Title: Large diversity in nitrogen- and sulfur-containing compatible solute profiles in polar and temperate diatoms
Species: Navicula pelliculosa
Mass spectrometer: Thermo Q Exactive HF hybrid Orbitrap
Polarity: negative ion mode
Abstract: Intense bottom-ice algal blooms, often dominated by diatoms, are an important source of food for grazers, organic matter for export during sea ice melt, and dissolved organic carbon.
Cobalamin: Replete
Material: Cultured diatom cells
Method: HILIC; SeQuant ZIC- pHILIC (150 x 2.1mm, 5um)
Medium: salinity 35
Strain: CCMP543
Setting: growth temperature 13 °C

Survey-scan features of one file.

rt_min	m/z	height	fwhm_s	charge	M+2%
12.28	61.115	7.0e5	27	-	-
12.28	101.023	6.8e5	12	-	-
12.28	60.869	6.7e5	17	-	-
12.28	293.952	1.0e5	15	-	-
12.31	141.001	1.6e5	41	-	-
12.31	171.006	1.6e5	17	-	-
12.31	112.985	1.3e5	11	-	-
12.31	206.163	1.1e5	12	-	-
12.32	210.059	1.3e5	49	-	-
12.34	173.957	1.8e5	29	-	-
12.36	92.024	5.4e5	6	-	-
12.36	136.051	4.8e5	6	-	-
12.36	66.009	2.7e5	13	-	-
12.36	147.067	2.4e5	6	-	-
12.36	108.019	1.9e5	10	-	-
12.36	117.928	1.6e5	24	-	-
12.36	112.998	1.0e5	17	-	-
12.37	121.051	5.5e5	11	-	-
12.37	105.045	5.3e5	14	-	-
12.37	148.051	5.2e5	10	-	-
12.37	157.051	4.8e5	11	-	-
12.37	177.078	2.4e5	11	-	-
12.37	65.997	2.3e5	13	-	-
12.37	227.508	2.3e5	31	-	-
12.37	115.039	1.7e5	44	-	-
12.37	187.062	1.6e5	7	-	-
12.39	143.107	1.9e5	16	-	-
12.39	113.023	1.8e5	41	-	-
12.39	92.049	1.7e5	60	-	-
12.41	60.975	1.8e5	6	-	-
12.41	173.083	1.3e5	10	-	-
12.41	198.078	1.2e5	7	-	-
12.42	60.967	2.1e5	4	-	-
12.42	181.014	1.8e5	9	-	-
12.42	137.035	1.2e5	7	-	-
12.44	194.940	1.1e5	33	-	-
12.44	195.905	8.8e4	9	-	-
12.45	60.869	5.9e5	9	-	-
12.45	154.947	5.1e5	60	-	-
12.45	214.081	2.1e5	15	-	-
12.45	64.000	1.4e5	14	-	-
12.45	148.952	1.2e5	14	-	-
12.45	116.024	1.2e5	7	-	-
12.47	323.029	6.9e5	15	-	-
12.47	606.076	1.6e5	8	-	-
12.47	345.011	1.5e5	9	-	-
12.50	96.969	2.2e5	25	-	-
12.52	60.947	3.9e5	80	-	-
12.52	213.074	2.1e5	8	-	-
12.54	503.163	3.0e5	30	-	-
12.54	80.916	1.2e5	8	-	-
12.55	101.060	1.5e5	11	-	-
12.57	130.040	5.4e5	10	-	-
12.57	157.051	5.2e5	5	-	-
12.57	107.043	4.4e5	6	-	-
12.57	71.013	1.9e5	50	-	-
12.57	60.967	1.6e5	14	-	-
12.58	120.056	6.1e5	6	-	-
12.58	60.957	3.2e5	70	-	-
12.60	61.027	3.2e5	19	-	-
12.60	190.918	1.6e5	39	-	-
12.60	249.970	1.5e5	20	-	-
12.60	102.055	1.5e5	26	-	-
12.60	87.044	1.4e5	31	-	-
12.62	328.880	1.9e5	36	-	-
12.62	85.028	9.4e4	11	-	-
12.65	80.011	1.6e5	49	-	-
12.65	166.957	1.6e5	11	-	-
12.66	131.035	6.8e5	4	-	-
12.66	105.045	6.7e5	4	-	-
12.66	65.997	6.6e5	8	-	-
12.66	134.035	6.5e5	5	-	-
12.66	110.035	6.3e5	6	-	-
12.66	81.045	6.3e5	4	-	-
12.66	123.055	6.2e5	4	-	-
12.66	118.040	6.1e5	11	-	-
12.66	157.051	6.0e5	5	-	-
12.66	175.062	5.4e5	5	-	-
12.66	159.067	5.3e5	6	-	-
12.66	111.055	5.1e5	7	-	-
12.66	133.051	4.9e5	6	-	-
12.66	86.024	4.6e5	5	-	-
12.66	138.066	4.2e5	9	-	-
12.66	186.078	4.1e5	11	-	-
12.66	97.040	3.6e5	6	-	-
12.66	149.046	3.6e5	10	-	-
12.66	121.040	3.6e5	9	-	-
12.66	93.008	3.5e5	5	-	-
12.66	198.078	3.3e5	11	-	-
12.66	162.067	3.3e5	10	-	-
12.66	74.024	3.2e5	38	-	-
12.66	177.078	3.0e5	4	-	-
12.66	111.019	2.1e5	12	-	-
12.66	146.072	2.0e5	26	-	-
12.66	164.939	1.1e5	6	-	-
12.68	346.056	1.4e5	8	-	-
12.70	222.915	5.5e5	48	-	-
12.70	103.003	3.3e5	11	-	-
12.70	122.967	2.7e5	30	-	-
12.70	256.891	2.0e5	41	-	-
